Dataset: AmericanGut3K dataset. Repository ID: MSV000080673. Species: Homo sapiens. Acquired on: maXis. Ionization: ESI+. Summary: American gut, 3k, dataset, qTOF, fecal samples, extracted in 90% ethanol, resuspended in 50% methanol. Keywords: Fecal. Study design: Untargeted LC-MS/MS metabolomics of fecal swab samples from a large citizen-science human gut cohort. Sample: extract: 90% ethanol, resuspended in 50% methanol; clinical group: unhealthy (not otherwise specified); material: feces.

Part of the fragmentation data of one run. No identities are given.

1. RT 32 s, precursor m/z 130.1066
BEGIN PEAKS
- 84.964 : 73
- 85.049 : 91
- 86.096 : 46
- 88.085 : 107
- 112.077 : 79
- 130.107 : 1000
END PEAKS

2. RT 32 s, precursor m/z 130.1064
BEGIN PEAKS
- 78.997 : 57
- 84.957 : 116
- 85.004 : 98
- 85.050 : 124
- 86.012 : 85
- 88.087 : 147
- 88.980 : 77
- 113.082 : 85
- 116.987 : 82
- 130.107 : 1000
END PEAKS

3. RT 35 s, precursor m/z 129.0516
BEGIN PEAKS
- 83.047 : 396
- 85.047 : 510
- 85.063 : 717
- 86.079 : 491
- 88.074 : 623
- 88.086 : 566
- 88.952 : 679
- 110.006 : 1000
- 110.971 : 528
- 112.072 : 585
- 114.023 : 528
- 129.053 : 566
END PEAKS

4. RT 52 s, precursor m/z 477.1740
BEGIN PEAKS
- 127.071 : 112
- 146.014 : 122
- 155.993 : 61
- 158.077 : 84
- 168.065 : 69
- 200.061 : 117
- 215.084 : 81
- 250.073 : 107
- 253.073 : 56
- 254.100 : 71
- 255.040 : 94
- 256.125 : 96
- 258.065 : 198
- 259.068 : 58
- 276.067 : 137
- 280.064 : 89
- 318.096 : 58
- 336.984 : 69
- 347.080 : 71
- 355.996 : 91
- 387.008 : 74
- 388.163 : 61
- 403.104 : 102
- 429.297 : 66
- 439.032 : 89
- 444.098 : 81
- 460.286 : 66
- 477.176 : 1000
END PEAKS

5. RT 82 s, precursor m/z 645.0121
BEGIN PEAKS
- 245.942 : 524
- 333.999 : 476
- 367.835 : 405
- 425.047 : 405
- 432.855 : 691
- 512.714 : 667
- 513.374 : 405
- 559.680 : 381
- 574.974 : 619
- 598.148 : 452
- 599.832 : 691
- 622.020 : 1000
- 627.076 : 476
- 641.499 : 572
- 645.013 : 1000
END PEAKS

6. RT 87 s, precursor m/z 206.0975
BEGIN PEAKS
- 118.065 : 82
- 132.075 : 68
- 143.072 : 94
- 146.057 : 300
- 161.073 : 46
- 179.024 : 85
- 188.067 : 1000
- 189.074 : 242
- 197.070 : 51
END PEAKS

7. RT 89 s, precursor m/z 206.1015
BEGIN PEAKS
- 84.958 : 51
- 103.037 : 57
- 118.064 : 130
- 119.070 : 55
- 130.065 : 46
- 132.082 : 170
- 137.086 : 70
- 138.967 : 59
- 143.071 : 51
- 143.980 : 37
- 144.078 : 97
- 145.073 : 42
- 146.058 : 632
- 147.054 : 35
- 159.092 : 167
- 165.082 : 51
- 170.060 : 88
- 171.055 : 42
- 176.934 : 70
- 188.070 : 1000
- 189.074 : 123
- 206.100 : 44
END PEAKS

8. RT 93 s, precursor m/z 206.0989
BEGIN PEAKS
- 115.053 : 21
- 117.059 : 45
- 118.063 : 71
- 119.936 : 23
- 121.872 : 28
- 130.066 : 65
- 131.950 : 25
- 132.077 : 94
- 142.066 : 31
- 143.073 : 34
- 144.079 : 96
- 146.060 : 270
- 147.060 : 24
- 159.092 : 146
- 160.084 : 22
- 177.009 : 27
- 181.048 : 37
- 181.950 : 25
- 183.968 : 22
- 187.982 : 26
- 188.041 : 26
- 188.069 : 1000
- 189.071 : 125
END PEAKS

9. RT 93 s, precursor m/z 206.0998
BEGIN PEAKS
- 115.052 : 83
- 117.055 : 60
- 118.060 : 80
- 128.988 : 24
- 131.070 : 27
- 132.080 : 71
- 142.063 : 81
- 143.072 : 111
- 144.079 : 86
- 145.081 : 32
- 146.058 : 396
- 147.063 : 53
- 149.134 : 25
- 159.092 : 122
- 163.974 : 27
- 170.062 : 57
- 171.062 : 27
- 174.984 : 28
- 188.070 : 1000
- 189.072 : 171
- 196.918 : 43
- 206.103 : 20
END PEAKS

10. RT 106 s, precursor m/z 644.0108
BEGIN PEAKS
- 201.022 : 83
- 205.934 : 75
- 270.994 : 101
- 289.057 : 60
- 315.141 : 55
- 350.232 : 75
- 351.845 : 83
- 370.827 : 89
- 422.486 : 52
- 450.447 : 89
- 459.997 : 60
- 462.067 : 72
- 501.992 : 72
- 512.859 : 60
- 516.967 : 98
- 531.873 : 115
- 541.010 : 78
- 542.793 : 55
- 543.053 : 66
- 544.056 : 83
- 553.080 : 72
- 560.003 : 78
- 573.612 : 69
- 597.222 : 55
- 610.890 : 60
- 641.023 : 83
- 641.250 : 63
- 644.015 : 1000
END PEAKS

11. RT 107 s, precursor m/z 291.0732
BEGIN PEAKS
- 111.045 : 94
- 133.018 : 62
- 139.898 : 78
- 159.033 : 73
- 163.027 : 76
- 177.042 : 102
- 181.066 : 67
- 183.030 : 51
- 192.900 : 67
- 199.064 : 43
- 203.048 : 70
- 207.054 : 67
- 216.103 : 70
- 217.101 : 97
- 222.071 : 54
- 231.085 : 137
- 245.154 : 49
- 249.963 : 84
- 259.087 : 59
- 261.043 : 70
- 265.116 : 78
- 266.871 : 62
- 266.918 : 100
- 273.123 : 57
- 275.100 : 97
- 289.089 : 1000
- 289.174 : 67
END PEAKS

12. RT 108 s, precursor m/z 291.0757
BEGIN PEAKS
- 115.007 : 127
- 119.061 : 49
- 145.013 : 59
- 159.033 : 45
- 164.994 : 49
- 166.862 : 57
- 175.113 : 49
- 176.960 : 72
- 177.047 : 47
- 177.992 : 70
- 183.171 : 66
- 189.037 : 45
- 190.122 : 47
- 197.059 : 45
- 203.058 : 39
- 226.888 : 70
- 229.103 : 37
- 231.083 : 39
- 233.068 : 51
- 250.975 : 49
- 251.080 : 33
- 274.112 : 41
- 274.888 : 49
- 281.892 : 43
- 289.041 : 78
- 289.090 : 1000
- 289.168 : 92
- 291.080 : 854
END PEAKS

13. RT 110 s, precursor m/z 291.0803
BEGIN PEAKS
- 115.009 : 71
- 124.989 : 36
- 133.017 : 111
- 136.075 : 60
- 154.071 : 56
- 159.031 : 47
- 159.073 : 34
- 163.030 : 56
- 177.047 : 53
- 183.032 : 38
- 189.042 : 88
- 195.049 : 34
- 198.927 : 34
- 203.062 : 56
- 204.063 : 36
- 221.069 : 137
- 231.086 : 120
- 242.071 : 38
- 248.964 : 43
- 263.062 : 47
- 289.090 : 812
- 291.081 : 1000
END PEAKS

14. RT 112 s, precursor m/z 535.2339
BEGIN PEAKS
- 154.998 : 79
- 172.913 : 82
- 192.926 : 69
- 205.024 : 108
- 261.126 : 161
- 262.133 : 111
- 263.993 : 79
- 297.091 : 1000
- 298.100 : 167
- 304.969 : 102
- 305.049 : 69
- 306.069 : 79
- 317.065 : 92
- 321.201 : 72
- 348.407 : 98
- 348.874 : 111
- 350.079 : 72
- 403.172 : 66
- 409.129 : 69
- 439.929 : 79
- 473.894 : 79
- 480.583 : 89
- 499.170 : 75
- 500.964 : 85
- 501.053 : 121
- 506.462 : 72
- 511.931 : 82
- 515.898 : 69
END PEAKS

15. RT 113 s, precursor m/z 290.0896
BEGIN PEAKS
- 115.005 : 83
- 130.086 : 179
- 133.018 : 135
- 145.019 : 131
- 158.053 : 96
- 159.031 : 227
- 164.013 : 74
- 171.090 : 135
- 172.066 : 140
- 175.105 : 109
- 177.044 : 153
- 231.081 : 323
- 232.085 : 144
- 233.064 : 100
- 243.171 : 114
- 246.929 : 92
- 247.086 : 118
- 259.144 : 87
- 290.089 : 1000
END PEAKS

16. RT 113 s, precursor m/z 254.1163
BEGIN PEAKS
- 87.015 : 53
- 87.042 : 137
- 89.059 : 559
- 103.037 : 1000
- 103.071 : 106
- 119.067 : 128
- 121.088 : 192
- 125.030 : 55
- 131.068 : 270
- 133.083 : 431
- 134.088 : 100
- 135.113 : 44
- 147.062 : 78
- 151.087 : 51
- 162.040 : 51
- 166.084 : 60
- 177.113 : 135
- 178.126 : 64
- 189.077 : 60
- 207.096 : 44
- 207.122 : 575
- 208.128 : 130
- 210.148 : 58
- 214.917 : 57
- 222.082 : 55
- 235.116 : 290
- 236.124 : 117
- 239.144 : 288
END PEAKS

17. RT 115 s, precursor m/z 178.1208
BEGIN PEAKS
- 91.051 : 92
- 93.064 : 59
- 119.047 : 157
- 132.005 : 78
- 136.924 : 53
- 150.009 : 35
- 154.039 : 90
- 178.123 : 1000
END PEAKS

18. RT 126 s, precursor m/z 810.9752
BEGIN PEAKS
- 126.054 : 266
- 128.070 : 249
- 138.054 : 239
- 146.081 : 135
- 157.018 : 86
- 168.064 : 256
- 170.080 : 1000
- 186.078 : 287
- 188.090 : 516
- 189.096 : 156
- 192.949 : 138
- 218.066 : 214
- 243.126 : 135
- 287.122 : 93
- 344.143 : 97
- 421.143 : 100
- 525.596 : 121
- 529.314 : 104
- 592.043 : 100
- 596.567 : 104
- 608.232 : 177
- 610.237 : 114
- 617.230 : 90
- 641.089 : 128
- 651.169 : 97
- 702.288 : 90
- 713.332 : 104
- 775.778 : 131
END PEAKS

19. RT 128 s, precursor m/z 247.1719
BEGIN PEAKS
- 85.028 : 1000
- 86.031 : 321
- 87.030 : 154
- 97.028 : 148
- 103.052 : 130
- 123.066 : 179
- 134.098 : 130
- 141.089 : 197
- 187.092 : 815
- 195.006 : 111
- 205.035 : 130
- 218.007 : 130
- 219.934 : 111
- 223.056 : 148
- 247.171 : 599
END PEAKS

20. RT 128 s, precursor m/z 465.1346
BEGIN PEAKS
- 131.005 : 80
- 151.012 : 84
- 156.072 : 67
- 163.067 : 107
- 180.953 : 60
- 182.033 : 80
- 195.059 : 70
- 201.875 : 134
- 215.040 : 97
- 224.103 : 74
- 241.036 : 117
- 249.011 : 107
- 292.119 : 90
- 309.144 : 100
- 325.140 : 70
- 331.168 : 70
- 332.185 : 134
- 333.083 : 127
- 343.123 : 100
- 347.902 : 94
- 364.899 : 100
- 365.248 : 67
- 389.095 : 77
- 401.055 : 74
- 409.947 : 97
- 426.170 : 67
- 463.096 : 124
- 465.139 : 1000
END PEAKS

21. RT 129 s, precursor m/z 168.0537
BEGIN PEAKS
- 84.958 : 297
- 89.057 : 36
- 105.960 : 26
- 125.982 : 100
- 126.044 : 47
- 138.987 : 37
- 139.050 : 100
- 139.080 : 66
- 143.994 : 92
- 144.958 : 34
- 146.038 : 26
- 148.057 : 29
- 151.097 : 42
- 155.046 : 36
- 162.005 : 34
- 163.026 : 26
- 166.077 : 34
- 168.054 : 1000
END PEAKS

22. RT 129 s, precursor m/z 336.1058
BEGIN PEAKS
- 115.005 : 590
- 133.055 : 385
- 159.035 : 231
- 159.979 : 205
- 160.994 : 265
- 163.022 : 478
- 177.042 : 376
- 181.035 : 291
- 183.081 : 504
- 185.082 : 231
- 189.050 : 376
- 190.047 : 205
- 192.879 : 205
- 197.028 : 248
- 203.053 : 385
- 204.003 : 513
- 207.053 : 273
- 221.077 : 214
- 233.070 : 1000
- 251.084 : 530
- 263.160 : 214
- 277.095 : 350
- 290.109 : 239
- 296.897 : 291
- 305.020 : 291
- 327.661 : 248
- 334.116 : 658
- 336.102 : 547
END PEAKS

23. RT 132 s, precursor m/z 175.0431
BEGIN PEAKS
- 91.023 : 96
- 97.991 : 81
- 99.081 : 213
- 113.036 : 111
- 114.971 : 69
- 126.050 : 222
- 127.043 : 105
- 128.105 : 84
- 132.023 : 99
- 133.033 : 147
- 133.929 : 177
- 135.049 : 93
- 137.041 : 105
- 146.040 : 496
- 151.936 : 60
- 153.958 : 99
- 155.045 : 180
- 159.029 : 108
- 175.044 : 1000
END PEAKS

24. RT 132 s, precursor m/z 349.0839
BEGIN PEAKS
- 93.068 : 55
- 118.083 : 53
- 159.000 : 66
- 159.031 : 50
- 177.042 : 104
- 178.995 : 128
- 189.043 : 122
- 201.025 : 84
- 205.044 : 94
- 215.057 : 52
- 217.041 : 45
- 219.027 : 47
- 221.067 : 84
- 233.052 : 53
- 243.882 : 49
- 248.034 : 49
- 249.038 : 81
- 269.130 : 57
- 270.055 : 75
- 271.900 : 62
- 285.869 : 60
- 291.071 : 196
- 293.066 : 175
- 304.057 : 47
- 333.094 : 78
- 344.020 : 91
- 347.379 : 65
- 349.086 : 1000
END PEAKS

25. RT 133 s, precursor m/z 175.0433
BEGIN PEAKS
- 79.019 : 66
- 92.901 : 47
- 98.011 : 52
- 98.978 : 37
- 114.966 : 28
- 115.010 : 49
- 116.958 : 51
- 117.037 : 120
- 124.029 : 150
- 128.016 : 51
- 128.108 : 73
- 133.031 : 64
- 133.128 : 40
- 133.967 : 33
- 133.994 : 68
- 146.040 : 512
- 151.940 : 37
- 154.054 : 35
- 155.048 : 251
- 156.976 : 33
- 157.155 : 37
- 163.029 : 37
- 175.044 : 1000
END PEAKS

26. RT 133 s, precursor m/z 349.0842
BEGIN PEAKS
- 100.990 : 48
- 115.001 : 47
- 118.916 : 48
- 159.014 : 55
- 167.145 : 66
- 172.076 : 52
- 175.006 : 52
- 177.040 : 75
- 179.001 : 118
- 189.036 : 47
- 201.047 : 68
- 203.056 : 118
- 206.959 : 50
- 216.148 : 93
- 218.993 : 54
- 220.060 : 47
- 221.068 : 148
- 231.062 : 64
- 233.071 : 59
- 241.055 : 54
- 249.040 : 52
- 291.078 : 66
- 293.035 : 54
- 293.067 : 107
- 295.156 : 55
- 333.132 : 48
- 337.384 : 48
- 349.082 : 1000
END PEAKS

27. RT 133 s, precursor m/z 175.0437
BEGIN PEAKS
- 98.008 : 54
- 114.970 : 63
- 129.107 : 57
- 133.014 : 76
- 133.034 : 97
- 134.927 : 85
- 135.047 : 118
- 142.034 : 73
- 146.041 : 405
- 155.044 : 393
- 156.893 : 88
- 161.045 : 106
- 175.043 : 1000
END PEAKS

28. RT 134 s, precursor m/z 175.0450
BEGIN PEAKS
- 89.007 : 86
- 111.017 : 70
- 114.967 : 76
- 116.931 : 86
- 126.044 : 96
- 133.007 : 89
- 133.924 : 89
- 142.035 : 53
- 146.038 : 427
- 153.939 : 99
- 155.048 : 351
- 156.045 : 116
- 175.046 : 1000
END PEAKS

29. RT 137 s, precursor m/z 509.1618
BEGIN PEAKS
- 86.095 : 109
- 158.118 : 62
- 188.093 : 57
- 229.071 : 80
- 248.118 : 67
- 250.097 : 67
- 252.137 : 60
- 265.897 : 62
- 273.011 : 86
- 295.078 : 67
- 306.153 : 62
- 323.046 : 73
- 345.042 : 83
- 347.660 : 65
- 349.185 : 54
- 350.138 : 83
- 350.324 : 88
- 357.070 : 80
- 358.021 : 65
- 359.171 : 57
- 369.017 : 60
- 376.139 : 60
- 409.096 : 62
- 421.225 : 62
- 426.110 : 67
- 426.470 : 67
- 466.072 : 57
- 509.167 : 1000
END PEAKS

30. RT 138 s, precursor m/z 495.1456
BEGIN PEAKS
- 81.045 : 59
- 149.071 : 54
- 154.997 : 62
- 170.909 : 79
- 177.005 : 72
- 193.046 : 67
- 210.852 : 69
- 237.031 : 67
- 257.139 : 59
- 283.079 : 59
- 298.034 : 72
- 310.033 : 82
- 334.106 : 62
- 337.100 : 54
- 365.249 : 72
- 375.205 : 85
- 383.150 : 97
- 413.114 : 62
- 416.193 : 90
- 421.168 : 72
- 423.879 : 59
- 428.952 : 54
- 455.491 : 103
- 461.046 : 56
- 463.234 : 77
- 492.184 : 56
- 493.175 : 169
- 495.146 : 1000
END PEAKS

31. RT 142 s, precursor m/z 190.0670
BEGIN PEAKS
- 103.041 : 12
- 104.029 : 20
- 115.006 : 12
- 117.037 : 61
- 121.965 : 17
- 126.043 : 69
- 127.041 : 12
- 130.049 : 40
- 131.960 : 11
- 135.043 : 14
- 138.031 : 16
- 139.052 : 241
- 140.089 : 22
- 145.015 : 49
- 146.044 : 19
- 148.057 : 61
- 149.960 : 12
- 152.053 : 28
- 155.048 : 53
- 159.030 : 15
- 161.065 : 363
- 163.023 : 24
- 167.871 : 14
- 168.047 : 36
- 169.045 : 15
- 177.043 : 23
- 186.934 : 19
- 190.066 : 1000
END PEAKS

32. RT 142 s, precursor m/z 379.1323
BEGIN PEAKS
- 145.016 : 67
- 159.031 : 20
- 163.025 : 24
- 177.044 : 23
- 189.044 : 49
- 203.059 : 39
- 207.050 : 25
- 233.070 : 44
- 247.087 : 32
- 251.078 : 27
- 261.131 : 24
- 277.095 : 106
- 291.112 : 34
- 319.134 : 180
- 320.138 : 46
- 321.121 : 67
- 377.092 : 41
- 377.142 : 1000
- 379.132 : 847
END PEAKS

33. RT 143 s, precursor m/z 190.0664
BEGIN PEAKS
- 91.022 : 13
- 95.024 : 12
- 104.030 : 12
- 114.971 : 20
- 117.038 : 28
- 119.002 : 9
- 120.984 : 11
- 124.147 : 12
- 124.988 : 8
- 126.042 : 62
- 130.044 : 24
- 133.018 : 10
- 133.035 : 9
- 135.050 : 12
- 137.032 : 11
- 138.053 : 14
- 139.050 : 153
- 141.047 : 9
- 145.015 : 30
- 148.054 : 37
- 149.973 : 11
- 152.058 : 46
- 161.064 : 326
- 167.016 : 8
- 167.984 : 15
- 168.054 : 37
- 177.010 : 11
- 190.066 : 1000
END PEAKS

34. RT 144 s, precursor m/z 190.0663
BEGIN PEAKS
- 91.021 : 13
- 96.041 : 13
- 116.961 : 13
- 117.041 : 24
- 119.004 : 15
- 121.965 : 34
- 124.987 : 18
- 126.045 : 87
- 129.045 : 14
- 132.047 : 20
- 133.033 : 18
- 139.051 : 135
- 145.017 : 38
- 148.057 : 16
- 149.967 : 13
- 152.058 : 47
- 159.029 : 23
- 159.045 : 18
- 160.062 : 15
- 161.065 : 314
- 162.064 : 16
- 163.029 : 18
- 165.982 : 13
- 166.977 : 28
- 168.055 : 23
- 181.050 : 20
- 187.023 : 14
- 190.066 : 1000
END PEAKS

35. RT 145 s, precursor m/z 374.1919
BEGIN PEAKS
- 87.042 : 63
- 89.057 : 105
- 103.037 : 939
- 104.044 : 36
- 121.088 : 28
- 133.083 : 68
- 147.063 : 262
- 147.102 : 37
- 163.099 : 75
- 175.096 : 30
- 191.090 : 96
- 205.091 : 28
- 207.121 : 50
- 235.116 : 206
- 236.119 : 41
- 251.146 : 57
- 261.127 : 39
- 279.141 : 179
- 301.125 : 35
- 309.153 : 310
- 310.156 : 91
- 319.135 : 1000
- 320.143 : 34
- 331.130 : 37
- 355.158 : 555
- 356.164 : 197
- 357.166 : 30
- 372.184 : 162
END PEAKS

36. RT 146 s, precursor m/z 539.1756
BEGIN PEAKS
- 142.944 : 47
- 175.116 : 42
- 183.028 : 44
- 183.174 : 39
- 201.008 : 39
- 205.986 : 44
- 218.046 : 37
- 236.028 : 37
- 239.080 : 37
- 242.155 : 44
- 285.090 : 37
- 301.050 : 52
- 341.977 : 44
- 375.209 : 37
- 396.911 : 40
- 401.044 : 52
- 415.194 : 44
- 419.220 : 250
- 420.999 : 47
- 439.242 : 39
- 458.133 : 44
- 465.151 : 47
- 478.223 : 39
- 536.249 : 37
- 536.289 : 63
- 537.188 : 113
- 537.223 : 45
- 539.174 : 1000
END PEAKS

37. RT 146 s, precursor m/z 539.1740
BEGIN PEAKS
- 164.941 : 35
- 168.136 : 49
- 182.979 : 42
- 184.918 : 40
- 190.899 : 45
- 212.040 : 37
- 213.006 : 37
- 233.070 : 37
- 240.900 : 35
- 273.103 : 37
- 285.060 : 49
- 344.967 : 71
- 345.189 : 37
- 357.838 : 69
- 360.138 : 42
- 419.226 : 113
- 424.002 : 40
- 436.156 : 40
- 437.242 : 46
- 440.142 : 35
- 473.316 : 43
- 477.043 : 49
- 482.455 : 49
- 488.063 : 37
- 505.083 : 37
- 536.236 : 35
- 537.190 : 57
- 539.172 : 1000
END PEAKS

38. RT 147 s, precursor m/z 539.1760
BEGIN PEAKS
- 130.086 : 53
- 141.075 : 49
- 163.030 : 45
- 166.964 : 65
- 181.128 : 47
- 226.110 : 61
- 247.958 : 51
- 257.033 : 61
- 279.055 : 77
- 287.133 : 47
- 309.123 : 45
- 342.074 : 61
- 352.029 : 59
- 383.989 : 45
- 398.213 : 45
- 419.233 : 191
- 420.226 : 126
- 435.234 : 47
- 439.218 : 51
- 440.255 : 59
- 450.505 : 51
- 479.304 : 57
- 507.314 : 63
- 516.776 : 47
- 521.262 : 59
- 537.249 : 49
- 537.321 : 79
- 539.175 : 1000
END PEAKS

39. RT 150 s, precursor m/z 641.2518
BEGIN PEAKS
- 89.058 : 210
- 133.085 : 356
- 156.011 : 83
- 177.109 : 85
- 178.115 : 41
- 221.140 : 27
- 271.030 : 85
- 273.030 : 22
- 283.175 : 27
- 327.201 : 22
- 371.228 : 1000
- 372.231 : 175
END PEAKS

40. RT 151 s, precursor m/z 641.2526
BEGIN PEAKS
- 89.059 : 200
- 133.085 : 245
- 156.010 : 126
- 177.110 : 132
- 178.114 : 25
- 265.159 : 25
- 271.031 : 174
- 272.033 : 40
- 283.166 : 20
- 327.204 : 25
- 371.227 : 1000
- 372.231 : 220
- 373.234 : 34
END PEAKS

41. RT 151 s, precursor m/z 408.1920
BEGIN PEAKS
- 349.183 : 509
- 350.186 : 87
- 408.192 : 1000
END PEAKS

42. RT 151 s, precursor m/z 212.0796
BEGIN PEAKS
- 77.877 : 17
- 108.029 : 12
- 115.003 : 15
- 117.038 : 26
- 126.042 : 33
- 139.052 : 144
- 145.014 : 27
- 146.039 : 43
- 148.054 : 27
- 152.060 : 35
- 153.072 : 14
- 161.064 : 206
- 162.063 : 14
- 163.014 : 11
- 163.032 : 10
- 167.043 : 11
- 168.056 : 41
- 170.003 : 16
- 172.919 : 11
- 174.073 : 123
- 177.048 : 12
- 183.077 : 393
- 189.041 : 44
- 190.068 : 30
- 193.087 : 24
- 205.019 : 11
- 207.055 : 34
- 212.080 : 1000
END PEAKS

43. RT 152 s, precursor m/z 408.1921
BEGIN PEAKS
- 349.183 : 532
- 350.186 : 78
- 351.188 : 24
- 408.192 : 1000
END PEAKS

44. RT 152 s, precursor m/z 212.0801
BEGIN PEAKS
- 102.884 : 25
- 113.041 : 23
- 117.038 : 15
- 122.092 : 18
- 126.044 : 82
- 133.017 : 17
- 133.035 : 18
- 135.111 : 18
- 137.037 : 17
- 138.052 : 16
- 139.050 : 222
- 145.015 : 18
- 146.040 : 20
- 148.054 : 68
- 152.059 : 43
- 152.110 : 16
- 159.049 : 31
- 161.064 : 253
- 163.027 : 17
- 168.051 : 18
- 174.073 : 75
- 181.035 : 17
- 183.078 : 383
- 184.079 : 31
- 189.041 : 34
- 199.080 : 20
- 209.168 : 24
- 212.080 : 1000
END PEAKS

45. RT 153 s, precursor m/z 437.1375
BEGIN PEAKS
- 115.011 : 15
- 145.015 : 13
- 159.036 : 15
- 177.045 : 11
- 189.042 : 41
- 203.071 : 14
- 207.050 : 21
- 214.062 : 11
- 219.032 : 14
- 220.887 : 13
- 221.066 : 24
- 233.070 : 37
- 235.069 : 10
- 247.087 : 30
- 251.093 : 12
- 259.978 : 16
- 265.094 : 22
- 275.078 : 10
- 277.065 : 10
- 291.115 : 44
- 304.207 : 10
- 335.140 : 18
- 342.219 : 11
- 379.127 : 105
- 381.112 : 14
- 435.127 : 11
- 435.217 : 18
- 437.136 : 1000
END PEAKS

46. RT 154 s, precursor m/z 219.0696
BEGIN PEAKS
- 80.004 : 39
- 98.010 : 26
- 119.084 : 30
- 120.023 : 25
- 124.028 : 52
- 126.043 : 27
- 137.033 : 51
- 139.053 : 71
- 145.018 : 38
- 146.039 : 218
- 147.068 : 25
- 148.054 : 28
- 152.055 : 22
- 155.045 : 73
- 159.051 : 98
- 161.067 : 56
- 165.009 : 22
- 168.055 : 173
- 169.058 : 30
- 173.079 : 19
- 177.009 : 68
- 177.063 : 24
- 181.060 : 51
- 188.928 : 29
- 190.065 : 307
- 196.075 : 25
- 198.015 : 21
- 219.069 : 1000
END PEAKS

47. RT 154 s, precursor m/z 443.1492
BEGIN PEAKS
- 121.098 : 51
- 122.060 : 57
- 133.089 : 46
- 147.114 : 43
- 152.068 : 46
- 189.034 : 64
- 195.067 : 44
- 205.084 : 41
- 207.049 : 80
- 241.109 : 41
- 243.103 : 53
- 260.930 : 41
- 263.073 : 46
- 265.076 : 44
- 274.044 : 41
- 282.132 : 48
- 283.114 : 62
- 296.906 : 53
- 299.087 : 59
- 325.042 : 66
- 353.177 : 51
- 369.094 : 59
- 379.368 : 60
- 385.142 : 354
- 386.149 : 85
- 423.145 : 59
- 433.702 : 60
- 443.151 : 1000
END PEAKS

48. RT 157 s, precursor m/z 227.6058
BEGIN PEAKS
- 100.989 : 109
- 126.040 : 53
- 139.047 : 183
- 141.049 : 51
- 143.004 : 66
- 144.928 : 42
- 145.016 : 376
- 146.022 : 56
- 152.058 : 50
- 157.018 : 47
- 160.057 : 112
- 161.065 : 603
- 162.983 : 56
- 163.025 : 301
- 172.061 : 63
- 181.949 : 76
- 183.078 : 575
- 189.021 : 43
- 189.042 : 360
- 196.039 : 55
- 196.064 : 74
- 196.093 : 82
- 205.091 : 1000
- 205.990 : 56
- 206.090 : 88
- 207.056 : 334
- 215.055 : 42
END PEAKS

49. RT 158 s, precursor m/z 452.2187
BEGIN PEAKS
- 393.209 : 564
- 394.213 : 104
- 395.214 : 23
- 452.218 : 1000
END PEAKS

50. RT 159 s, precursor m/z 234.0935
BEGIN PEAKS
- 83.007 : 20
- 100.989 : 21
- 126.044 : 35
- 130.048 : 19
- 137.036 : 26
- 139.050 : 68
- 145.017 : 61
- 146.037 : 46
- 147.037 : 37
- 152.058 : 77
- 155.045 : 41
- 157.018 : 16
- 160.041 : 20
- 161.063 : 216
- 163.027 : 50
- 168.054 : 37
- 174.073 : 100
- 177.044 : 20
- 181.065 : 31
- 183.076 : 274
- 185.971 : 19
- 189.043 : 69
- 196.085 : 25
- 197.087 : 20
- 203.080 : 16
- 205.091 : 291
- 207.051 : 19
- 234.094 : 1000
END PEAKS

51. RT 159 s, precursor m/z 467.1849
BEGIN PEAKS
- 349.183 : 43
- 407.189 : 187
- 408.193 : 45
- 465.194 : 1000
- 467.188 : 130
END PEAKS
